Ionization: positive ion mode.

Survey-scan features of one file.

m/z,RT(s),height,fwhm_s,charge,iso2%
295.225,259,1.2e4,2,1,-
387.205,259,6.3e3,2,-,-
261.110,259,4.2e4,3,-,-
261.107,259,4.2e4,3,-,-
199.181,261,6.1e4,2,1,-
262.236,261,1.3e4,2,-,-
221.163,261,7.0e3,2,-,-
815.772,263,6.8e3,2,3,-
412.285,263,2.7e4,2,-,-
430.293,263,1.9e4,2,1,-
252.636,263,1.4e4,2,-,-
504.261,263,8.9e3,2,1,-
488.296,263,6.9e3,2,-,-
115.959,264,1.1e4,3,-,-
294.988,264,1.0e4,3,-,-
296.985,264,8.0e3,3,-,-
358.870,264,6.8e3,3,-,-
305.960,264,6.7e3,3,-,-
310.966,265,3.7e4,3,1,56
287.950,265,3.4e4,3,1,65
269.939,265,2.9e4,3,-,-
425.249,265,1.8e4,2,1,-
271.936,265,1.8e4,2,-,-
328.978,265,1.4e4,3,-,-
302.915,265,8.8e3,3,-,-
246.151,265,8.6e3,4,-,-
330.971,265,8.0e3,3,-,-
190.965,265,6.4e3,3,-,-
272.933,268,7.2e3,3,-,-
160.986,269,8.0e3,105,-,-
272.936,270,7.8e3,4,-,-
298.044,271,3.5e4,2,-,-
188.919,271,1.2e4,1,-,-
316.052,271,1.1e4,1,-,-
318.878,271,1.1e4,2,-,-
280.095,271,6.1e3,3,-,-
143.996,273,3.0e4,106,-,-
184.002,273,1.3e4,115,-,-
557.217,274,8.9e3,3,1,-
287.173,276,7.9e3,3,-,-
